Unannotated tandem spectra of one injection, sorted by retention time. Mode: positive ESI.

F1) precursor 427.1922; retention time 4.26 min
strong (>30%): 280.131
medium (5-30%): 167.038 185.050 195.036 212.064 213.049 262.117 281.135 308.124
weak (<5%): 130.974 148.987 186.053 214.052 282.136

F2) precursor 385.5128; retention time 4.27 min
strong (>30%): 280.131
medium (5-30%): 130.974 148.987 176.988 185.050 212.065 213.047 221.101 281.133 351.205
weak (<5%): 84.995 86.064 167.038 209.031

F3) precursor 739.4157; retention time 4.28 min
strong (>30%): 229.137 273.120 301.118 644.011
medium (5-30%): 70.030 115.008 183.128 211.127 230.142 274.124 302.121 398.177 399.173 439.286 622.027 645.017
weak (<5%): 188.021 206.037 292.091 308.188 326.196 391.200 400.176

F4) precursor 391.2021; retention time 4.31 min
strong (>30%): 391.202
medium (5-30%): 389.217
weak (<5%): 92.988 130.975 148.986 197.110 205.020

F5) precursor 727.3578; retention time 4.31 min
strong (>30%): 183.128 211.125 374.153 402.149
medium (5-30%): 116.041 130.975 148.988 212.128 229.138 307.069 326.197 375.156 403.152 499.211 622.025
weak (<5%): 70.030 150.982 184.130 327.202

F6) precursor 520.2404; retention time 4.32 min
strong (>30%): 463.698 464.198 520.241
medium (5-30%): 70.029 86.063 116.043 130.976 136.048 148.990 166.998 229.136 263.129 306.093 333.141 335.136 337.194 351.151 392.165 408.176 425.177 464.703 465.204 472.714 517.302 518.269

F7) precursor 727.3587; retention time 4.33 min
strong (>30%): 183.128 211.126 374.153 402.150
medium (5-30%): 116.042 212.129 229.137 307.073 326.197 375.156 403.151 499.202
weak (<5%): 70.030 130.973 184.130 327.199 376.162 622.033

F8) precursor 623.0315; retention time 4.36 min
strong (>30%): 477.986 540.004 558.015 623.032
medium (5-30%): 289.931 290.915 331.943 351.951 353.947 373.958 393.964 413.970 415.968 455.983 457.980 475.990 541.006
weak (<5%): 287.934 291.926 329.947 333.941 395.961

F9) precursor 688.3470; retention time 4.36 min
strong (>30%): 183.128 211.126 268.058 335.140 363.137
medium (5-30%): 116.042 184.132 212.130 229.138 326.197 336.144 364.141 460.193
weak (<5%): 70.029 250.045 269.061 327.199 461.196

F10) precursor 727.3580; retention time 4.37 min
strong (>30%): 183.128 211.126 374.153 402.149
medium (5-30%): 116.043 184.131 212.129 229.137 307.074 326.196 375.157 403.152 499.207 622.029
weak (<5%): 70.030 130.975 148.987 327.200 376.159

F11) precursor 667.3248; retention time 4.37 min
strong (>30%): 264.099 292.096
medium (5-30%): 265.103 293.100
weak (<5%): 213.047

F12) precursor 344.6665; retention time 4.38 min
strong (>30%): 116.043 268.057 335.141
medium (5-30%): 70.029 86.064 105.003 130.975 154.136 200.145 250.046 269.059 336.143
weak (<5%): 120.050 153.043 267.073

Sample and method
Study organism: Skin microbe isolates
Instrument: impact HD
Medium: TSB
Setting: human skin isolate
Extract: SPE HLB, 100% MeOH elution
Material: culture extract of skin isolate
Project: Human Skin Microbiome Isolates
